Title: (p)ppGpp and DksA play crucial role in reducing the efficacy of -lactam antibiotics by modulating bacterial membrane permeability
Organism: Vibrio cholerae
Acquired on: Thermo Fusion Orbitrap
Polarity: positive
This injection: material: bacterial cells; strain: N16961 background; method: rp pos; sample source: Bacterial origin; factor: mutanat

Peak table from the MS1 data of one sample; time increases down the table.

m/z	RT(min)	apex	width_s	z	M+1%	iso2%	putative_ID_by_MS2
651.728	8.26	1.9e5	7	-	-	-
336.167	8.26	6.3e4	5	-	-	-
107.070	8.26	6.3e4	9	-	-	-
459.281	8.26	6.2e4	7	-	-	-	C21H39N4O7+
223.130	8.29	1.1e5	9	1	13	-
791.878	8.32	8.8e4	7	2	94	-
223.094	8.32	5.0e4	9	-	-	-
211.094	8.35	1.6e5	9	-	-	-
103.075	8.35	8.8e4	192	-	-	-
841.412	8.38	1.6e5	7	2	100	-
681.836	8.38	1.3e5	7	2	69	-
217.047	8.44	1.1e5	7	-	-	-
306.264	8.44	6.4e4	14	1	18	-
163.039	8.44	5.7e4	7	-	-	-
221.154	8.44	5.4e4	27	-	-	-	C14H21O2+
197.078	8.46	5.1e4	9	-	-	-
118.979	8.49	7.0e4	126	-	-	-
132.958	8.52	2.1e5	135	1	3	-
164.984	8.55	9.2e4	90	1	5	-
150.969	8.55	8.6e4	90	-	-	-
405.246	8.55	5.8e4	9	1	20	-
240.202	8.58	8.7e4	295	-	-	-
83.086	8.58	5.0e4	41	1	10	-
213.110	8.70	5.0e6	7	1	10	1
191.128	8.70	1.7e6	7	1	11	-	C9H19O4+
73.029	8.70	3.9e5	7	-	-	-
208.154	8.70	2.7e5	7	-	-	-	C9H22NO4+
423.235	8.70	1.3e5	5	-	-	-
135.065	8.70	1.0e5	7	-	-	-
275.080	8.70	9.2e4	7	-	-	-
229.084	8.70	6.0e4	7	-	-	-
211.133	8.73	1.0e6	7	1	13	-	C12H19O3+
233.115	8.73	7.3e5	7	1	14	-	C12H18NaO3+
271.094	8.76	9.3e4	7	-	-	-
225.110	8.76	5.6e4	9	-	-	-
759.183	8.76	5.2e4	11	1	46	-
249.112	8.76	4.9e4	7	-	-	-
257.136	8.79	7.0e4	9	-	-	-
246.243	8.88	3.4e6	7	-	-	-	C14H32NO2+
237.110	8.88	1.0e5	7	-	-	-
117.091	8.91	1.1e5	34	-	-	-
304.248	8.91	6.5e4	9	-	-	-	C16H34NO4+
750.188	8.94	2.2e5	7	1	45	-
772.171	8.94	8.6e4	7	1	44	-
227.125	8.94	8.0e4	11	-	-	-
306.264	8.94	5.9e4	11	-	-	-
233.151	8.97	8.1e4	11	1	15	-
207.099	8.97	6.1e4	7	-	-	-
79.021	9.00	1.2e5	323	-	-	-
239.198	9.03	6.1e5	295	-	-	-
283.224	9.03	2.1e5	158	1	17	-	C15H32NaO3+
221.154	9.03	5.8e4	14	-	-	-	C14H21O2+
80.050	9.06	7.3e4	323	-	-	-
136.073	9.06	5.1e4	234	-	-	-
239.162	9.09	9.4e4	215	-	-	-
351.249	9.09	6.6e4	11	1	16	-
306.264	9.09	5.5e4	7	-	-	-
193.159	9.12	1.2e5	9	1	11	-	C13H21O+
233.151	9.12	8.7e4	9	-	-	-	C13H22NaO2+
245.079	9.14	8.3e5	5	1	12	-
223.097	9.14	2.5e5	5	-	-	-
177.055	9.14	2.1e5	7	-	-	-
149.023	9.14	7.8e4	9	-	-	-
297.240	9.17	3.7e5	184	1	19	-	C16H34NaO3+
213.146	9.17	1.1e5	9	-	-	-
309.204	9.17	9.0e4	174	-	-	-
268.154	9.20	2.9e5	7	-	-	-
273.110	9.20	2.4e5	7	1	15	-
191.107	9.20	5.7e4	12	-	-	-
215.125	9.20	5.3e4	145	-	-	-
228.196	9.23	8.7e5	7	1	14	-	C13H26NO2+
282.204	9.23	6.1e5	5	1	14	-
162.076	9.23	2.9e5	135	1	7	-	C6H12NO4+
250.178	9.23	1.7e5	5	-	-	-
301.105	9.23	6.3e4	7	-	-	-
277.141	9.26	4.9e5	7	-	-	-
255.159	9.26	4.5e5	7	1	15	-	C14H23O4+
272.186	9.26	2.0e5	5	-	-	-	C14H26NO4+
158.154	9.29	4.7e5	7	-	-	-	C9H20NO+
193.120	9.29	1.3e5	7	-	-	-
180.136	9.29	1.2e5	7	-	-	-
171.138	9.29	9.3e4	7	-	-	-
247.130	9.29	8.4e4	7	-	-	-
195.138	9.29	5.3e4	9	-	-	-
409.162	9.32	9.8e5	5	-	-	-
404.207	9.32	8.4e5	5	-	-	-	C22H30NO6+
387.180	9.32	5.1e5	5	-	-	-	C22H27O6+
482.324	9.32	1.7e5	25	1	23	5
274.274	9.35	2.8e7	5	1	16	1
296.256	9.35	2.8e5	5	-	-	-
353.640	9.35	2.1e5	5	-	-	-
318.301	9.38	3.0e6	7	-	-	-
272.259	9.38	3.1e5	5	-	-	-	C16H34NO2+
706.272	9.38	1.1e5	7	1	38	-
80.050	9.38	6.5e4	227	-	-	-
235.169	9.38	5.3e4	9	-	-	-
290.269	9.41	1.1e6	7	1	18	-	C16H36NO3+
376.260	9.44	4.6e7	7	1	22	2	C21H34N3O3+
398.242	9.44	1.6e7	9	1	23	2
393.286	9.44	1.2e7	9	1	23	-
230.248	9.44	1.3e6	7	-	-	-
421.317	9.44	5.6e5	9	1	26	-
449.349	9.44	4.7e5	9	1	26	-
537.328	9.44	4.0e5	9	1	29	-
455.302	9.44	1.8e5	5	1	25	-
483.219	9.44	1.0e5	9	-	-	-
672.492	9.44	7.5e4	7	1	40	-
437.194	9.50	4.5e5	5	1	29	-
415.212	9.50	3.4e5	7	-	-	-
219.159	9.50	1.2e5	7	-	-	-	C11H23O4+
241.141	9.53	3.6e5	7	-	-	-	C11H22NaO4+
311.185	9.53	2.4e5	5	-	-	-
333.167	9.53	1.8e5	5	-	-	-
277.180	9.53	1.6e5	5	-	-	-	C17H25O3+
273.110	9.53	1.4e5	7	-	-	-	C14H18NaO4+
251.128	9.53	1.4e5	7	-	-	-	C14H19O4+
317.172	9.56	3.8e5	7	1	19	-
288.290	9.56	2.7e5	7	1	17	-
213.110	9.56	1.1e5	35	1	11	-
425.157	9.56	6.0e4	7	-	-	-
298.243	9.56	5.8e4	103	-	-	-
304.300	9.59	8.5e6	7	1	23	2	C21H38N [M]+
583.255	9.59	1.7e5	7	1	34	-
295.190	9.59	1.6e5	5	-	-	-
410.221	9.59	1.5e5	5	-	-	-
437.194	9.67	4.4e6	7	1	26	4
432.238	9.67	4.3e6	7	1	27	-
415.212	9.67	3.4e6	7	1	26	-
576.280	9.67	5.1e5	7	-	-	-
149.096	9.67	4.2e5	7	-	-	-
460.269	9.67	2.9e5	7	1	26	-	C26H38NO6+
453.167	9.67	1.7e5	7	-	-	-
249.185	9.67	1.5e5	7	-	-	-	C16H25O2+
502.280	9.67	8.0e4	7	-	-	-
195.102	9.70	7.4e4	7	-	-	-
302.305	9.73	2.6e7	5	1	19	2
346.332	9.73	2.0e6	5	1	20	-
324.287	9.73	1.5e5	5	-	-	-
233.154	9.73	7.6e4	7	-	-	-
256.300	9.76	4.1e5	5	1	17	-	C17H38N+
369.311	9.76	2.6e5	7	1	23	-	C21H41N2O3+
239.162	9.76	2.2e5	9	1	13	-
300.290	9.76	1.3e5	5	-	-	-
293.175	9.76	1.0e5	7	-	-	-	C17H25O4+
760.486	9.76	8.7e4	39	1	42	-
315.157	9.76	7.7e4	7	-	-	-
272.295	9.76	5.0e4	5	-	-	-
258.279	9.79	3.7e6	5	1	17	-
385.725	9.79	9.8e4	51	-	-	-
228.196	9.79	8.7e4	7	-	-	-
251.126	9.79	6.1e4	7	-	-	-
286.274	9.79	5.0e4	7	-	-	-
392.254	9.82	4.6e5	5	-	-	-	C21H34N3O4+
414.236	9.82	4.5e5	5	-	-	-
179.143	9.82	9.6e4	27	-	-	-	C12H19O+
672.483	9.82	9.3e4	7	-	-	-
101.003	9.82	6.6e4	94	-	-	-
343.296	9.85	9.9e5	7	1	20	-	Lauramidopropyl betaine, C19H38N2O3 [M+H]+
846.442	9.85	2.1e5	7	1	56	-
851.397	9.85	1.9e5	7	1	53	-
719.486	9.88	5.9e4	57	-	-	-
221.154	9.88	4.9e4	16	-	-	-	C12H22NaO2+
332.331	9.91	4.1e6	7	1	26	3	C23H42N [M]+
316.321	9.91	5.5e5	7	1	20	-	C19H42NO2+
199.169	9.91	4.6e5	7	1	13	-	C12H23O2+
221.151	9.91	3.8e5	5	-	-	-	C12H22NaO2+
181.159	9.91	1.4e5	7	-	-	-
261.146	9.91	9.2e4	5	-	-	-
740.511	9.91	7.4e4	34	-	-	-
741.468	9.91	6.6e4	58	1	51	-
203.143	9.94	1.9e5	9	-	-	-	C14H19O+
547.472	9.94	9.4e4	66	1	43	-
225.125	9.94	7.1e4	9	-	-	-
325.271	9.97	1.5e5	9	-	-	-
303.289	9.97	9.6e4	9	-	-	-
296.222	9.97	7.7e4	11	-	-	-
251.164	9.97	7.2e4	7	-	-	-
215.141	9.97	7.1e4	12	-	-	-
320.316	9.97	4.9e4	9	-	-	-
277.180	10.00	2.1e5	9	-	-	-	C17H25O3+
354.337	10.00	1.2e5	7	-	-	-
672.526	10.00	1.1e5	11	1	39	-
677.481	10.00	1.0e5	11	1	36	-
326.378	10.00	9.5e4	5	-	-	-
611.473	10.00	6.6e4	9	1	33	-
299.162	10.00	6.6e4	5	-	-	-
281.172	10.00	6.5e4	9	-	-	-
259.190	10.00	5.2e4	5	-	-	-
457.350	10.03	7.9e5	9	1	30	-
413.324	10.03	7.7e5	7	1	23	-
501.376	10.03	5.9e5	9	1	27	-
369.298	10.03	5.2e5	9	1	23	-
496.421	10.03	4.0e5	9	1	29	-
545.402	10.03	3.9e5	9	1	32	7
540.447	10.03	3.8e5	9	1	31	-
452.395	10.03	3.7e5	9	1	25	-
391.342	10.03	3.4e5	9	1	19	-
235.169	10.03	3.3e5	7	1	16	-	C15H23O2+
589.429	10.03	2.9e5	7	1	33	7
584.473	10.03	2.9e5	7	1	34	-
408.368	10.03	2.6e5	9	1	25	-
479.394	10.03	2.4e5	9	1	30	-
435.368	10.03	2.2e5	9	1	30	-
364.342	10.03	2.0e5	7	1	23	-	C20H46NO4+
347.316	10.03	2.0e5	9	1	23	-
628.499	10.03	1.9e5	9	1	35	-	C32H70NO10+
523.420	10.03	1.8e5	9	1	26	-
633.455	10.03	1.7e5	9	1	32	17
567.447	10.03	1.3e5	7	1	34	-
442.257	10.03	6.0e4	7	-	-	-
330.337	10.06	5.1e7	5	1	21	2	C20H44NO2+
716.523	10.06	1.2e7	42	1	43	-	PE 34:2, C39H74NO8P [M+H]+
374.363	10.06	4.0e6	5	1	23	-
738.504	10.06	9.4e5	39	1	40	-	C39H74NO8P [M+Na]+
377.738	10.06	2.6e5	44	2	39	-
193.159	10.06	2.1e5	12	1	15	-	C13H21O+
369.750	10.06	1.1e5	48	2	54	-
719.530	10.06	9.1e4	25	-	-	-
678.507	10.06	8.9e4	43	-	-	-
634.444	10.06	7.5e4	30	1	36	-
706.502	10.09	1.4e5	27	-	-	-	C37H73NO9P+
300.326	10.09	1.2e5	5	-	-	-
328.321	10.09	1.0e5	7	-	-	-
249.185	10.09	7.6e4	9	-	-	-
735.496	10.09	5.8e4	32	2	89	-
286.311	10.12	3.4e6	5	1	20	-
337.235	10.12	9.1e4	7	-	-	-
284.331	10.12	6.8e4	7	-	-	-
298.274	10.15	3.2e5	7	-	-	-
270.316	10.15	7.9e4	7	-	-	-
298.311	10.15	7.6e4	11	1	23	-
356.353	10.18	5.9e6	7	1	23	3
400.379	10.18	3.6e5	7	1	23	-	C24H50NO3+
304.300	10.18	3.6e5	9	1	21	-
242.284	10.18	2.9e5	7	-	-	-	C16H36N+
468.272	10.18	5.3e4	9	-	-	-
344.316	10.21	2.8e6	5	1	20	-
388.342	10.21	1.8e5	9	-	-	-	C22H46NO4+
267.172	10.21	1.6e5	7	-	-	-	C12H28O4P+
424.246	10.21	1.2e5	12	1	19	-
265.177	10.21	4.9e4	9	-	-	-
301.141	10.23	1.5e6	7	1	18	-
279.159	10.23	1.3e6	7	1	17	-
312.326	10.23	3.0e5	7	1	20	-
344.352	10.23	2.3e5	7	-	-	-	C21H46NO2+
149.023	10.23	1.8e5	7	-	-	-
205.086	10.23	1.2e5	9	-	-	-
579.293	10.23	9.8e4	7	-	-	-
707.506	10.23	5.7e4	28	-	-	-
162.076	10.26	2.6e5	113	1	7	-	C6H12NO4+
311.126	10.26	1.2e5	7	-	-	-
272.222	10.29	6.9e5	7	-	-	-
371.327	10.29	5.7e5	5	1	23	-	Myristamidopropyl betaine, C21H43N2O3 [M]+
764.544	10.29	2.5e5	64	1	44	-	PG 34:2, C40H75O10P [M+NH4]+
271.227	10.29	5.7e4	9	-	-	-
293.209	10.29	5.5e4	9	-	-	-
307.227	10.29	5.1e4	7	-	-	-
575.503	10.32	4.6e5	85	1	40	5
769.499	10.32	3.2e5	78	-	-	-	C40H75O10P [M+Na]+
747.517	10.32	2.7e5	80	1	45	-	C40H76O10P+
270.279	10.32	2.1e5	9	-	-	-	C17H36NO+
522.597	10.32	6.6e4	46	1	39	-
688.491	10.35	1.7e5	53	1	40	-
271.169	10.35	9.0e4	5	-	-	-
358.368	10.38	2.3e7	7	1	24	3	C22H48NO2+
402.394	10.38	2.1e6	7	1	25	-
426.262	10.38	1.1e6	7	1	21	3
321.150	10.38	9.5e4	9	-	-	-
297.204	10.38	9.4e4	9	-	-	-
680.486	10.38	9.0e4	16	1	48	10
343.131	10.38	6.0e4	11	-	-	-
448.244	10.38	5.8e4	5	1	22	-
529.385	10.41	1.2e5	5	-	-	-
328.357	10.41	1.0e5	5	-	-	-
314.342	10.44	9.3e5	5	1	21	-
770.503	10.44	1.4e5	80	-	-	-
704.486	10.44	8.8e4	14	1	41	-
428.410	10.44	5.9e4	7	-	-	-
315.157	10.47	1.2e5	7	-	-	-
293.175	10.47	1.1e5	7	-	-	-
270.316	10.50	4.2e5	7	-	-	-	C18H40N+
205.159	10.50	2.9e5	7	-	-	-	C14H21O+
298.347	10.50	1.6e5	7	1	23	-	C20H44N+
123.081	10.50	6.4e4	5	-	-	-
384.347	10.53	2.1e6	11	1	25	3	C23H46NO3+
338.342	10.53	6.8e5	12	1	22	2	C22H44NO+
474.259	10.53	2.3e5	14	1	25	-
416.373	10.53	1.4e5	9	1	25	-	C24H50NO4+
311.258	10.53	1.2e5	16	1	20	-	C19H35O3+
545.416	10.53	6.0e4	11	1	41	-
372.347	10.56	2.5e6	7	1	23	-
406.329	10.56	8.3e5	9	1	23	3
321.240	10.56	7.3e4	9	-	-	-
712.489	10.59	4.0e5	32	1	40	9
543.400	10.59	1.1e5	7	-	-	-	C29H55N2O7+
591.496	10.59	9.7e4	34	1	35	-
740.520	10.59	8.5e4	34	1	49	-
619.527	10.59	6.1e4	46	1	43	-
319.224	10.59	5.2e4	9	-	-	-
685.436	10.59	5.2e4	11	1	40	-
309.204	10.62	3.1e5	7	1	17	-
287.222	10.62	6.6e4	7	-	-	-
304.248	10.62	6.0e4	7	-	-	-
452.277	10.65	4.9e6	16	1	23	3	LPE 16:1, C21H42NO7P [M+H]+
284.295	10.65	4.3e5	7	1	18	-
293.209	10.65	1.9e5	7	-	-	-
335.165	10.68	1.5e5	12	1	21	-
357.147	10.68	8.7e4	14	1	19	-
663.454	10.68	6.4e4	46	1	46	13
690.507	10.71	7.9e6	28	1	41	8
718.536	10.71	1.4e6	69	1	45	10	PE 34:1, C39H76NO8P [M+H]+
744.553	10.71	8.0e5	41	1	45	11
259.206	10.71	9.4e4	7	-	-	-
355.215	10.71	7.7e4	7	-	-	-
676.492	10.71	7.4e4	19	1	45	-
594.582	10.71	7.3e4	41	1	47	-
228.232	10.74	1.1e5	7	-	-	-
664.492	10.74	9.4e4	18	1	45	-
438.503	10.74	7.5e4	18	1	37	-
364.261	10.77	2.0e5	7	1	20	-
364.731	10.77	1.4e5	32	1	8	-
399.358	10.80	3.4e5	7	1	23	-
299.258	10.80	8.6e4	11	1	18	-
321.240	10.80	7.0e4	12	1	22	-
319.284	10.80	5.8e4	9	-	-	-
371.258	10.80	5.6e4	7	-	-	-
421.223	10.80	5.2e4	7	-	-	-
456.441	10.83	1.2e6	7	1	29	4	C28H58NO3+
483.272	10.83	8.1e4	9	1	21	-
283.263	10.83	7.2e4	14	1	21	-
366.373	10.83	6.3e4	12	1	24	-
465.261	10.83	6.0e4	9	-	-	-
505.254	10.83	4.9e4	9	-	-	-
558.437	10.89	1.4e5	5	-	-	-	C31H60NO7+
463.303	10.89	9.3e4	9	1	32	-
419.277	10.89	7.0e4	7	-	-	-
328.285	10.89	6.6e4	9	-	-	-
678.480	10.89	6.1e4	9	1	36	-
465.250	10.89	5.7e4	9	-	-	-
766.535	10.89	5.4e4	34	1	46	-
325.235	10.91	1.2e6	5	1	18	-
454.293	10.91	6.0e5	7	1	23	-	LPE 16:0, C21H44NO7P [M+H]+
507.329	10.91	9.4e4	9	-	-	-
590.426	10.91	8.8e4	9	1	40	-
546.400	10.91	8.7e4	9	1	35	-
551.355	10.91	8.3e4	9	1	34	-
634.453	10.91	8.2e4	9	1	39	-
595.382	10.91	7.1e4	9	1	34	-
502.374	10.91	6.8e4	9	-	-	-
639.408	10.91	6.7e4	9	1	32	-
683.434	10.91	5.6e4	9	-	-	-
662.476	10.94	2.5e6	14	1	39	7
303.253	10.94	2.0e5	5	-	-	-
684.458	10.94	1.2e5	14	1	38	-
285.242	10.94	8.4e4	7	-	-	-
589.480	10.94	6.0e4	25	1	35	-
549.488	10.97	1.4e6	57	1	39	6	C35H65O4+
743.483	10.97	7.8e5	55	1	40	10	C38H73O10P [M+Na]+
721.501	10.97	5.6e5	57	1	45	12	C38H73O10P [M+H]+
738.528	10.97	5.1e5	57	1	41	8	PG 32:1, C38H73O10P [M+NH4]+
693.527	10.97	2.1e5	20	1	23	4
577.520	10.97	8.6e4	64	1	45	-
771.514	10.97	5.4e4	71	-	-	-
551.504	10.97	5.0e4	64	-	-	-
584.525	10.97	5.0e4	28	1	40	-
610.540	10.97	4.8e4	30	1	46	-
256.264	11.00	6.2e5	7	1	17	-
730.538	11.00	3.2e5	28	1	46	23	PE 35:2, C40H76NO8P [M+H]+
473.345	11.00	2.0e5	9	1	25	-
429.319	11.00	1.6e5	12	1	23	-
349.181	11.00	1.3e5	12	1	18	-
310.310	11.00	1.2e5	9	-	-	-
428.337	11.00	1.1e5	7	1	28	-
371.163	11.00	7.7e4	14	-	-	-
424.363	11.00	7.5e4	9	-	-	-
688.520	11.00	7.1e4	7	1	37	-
385.292	11.00	6.4e4	9	-	-	-
480.309	11.03	7.0e5	7	1	25	-	LPE 18:1, C23H46NO7P [M+H]+
512.416	11.03	2.2e5	9	1	27	-	C26H58NO8+
517.371	11.03	1.8e5	9	1	29	-	C26H54NaO8+
556.442	11.03	1.7e5	9	1	29	-
496.340	11.03	1.6e5	7	1	29	-
561.397	11.03	1.6e5	7	1	32	-
468.390	11.03	1.5e5	9	1	29	-
600.468	11.03	1.5e5	7	1	34	-
336.326	11.03	1.1e5	7	-	-	-
605.424	11.03	1.0e5	7	1	36	-
644.494	11.03	9.2e4	9	1	36	-
451.363	11.03	8.5e4	7	1	25	-
649.450	11.03	7.3e4	9	1	35	-
495.389	11.03	6.9e4	9	1	28	-
539.415	11.03	6.7e4	7	1	27	-
693.476	11.03	5.8e4	7	1	29	-
454.293	11.06	1.4e7	7	1	23	3
476.275	11.06	5.7e5	7	-	-	-	LPE 16:0, C21H44NO7P [M+Na]+
436.282	11.06	1.6e5	5	-	-	-
313.274	11.06	7.4e4	27	1	22	-
87.081	11.09	9.6e4	85	-	-	-
352.321	11.09	5.3e4	9	-	-	-
381.298	11.09	4.9e4	9	-	-	-
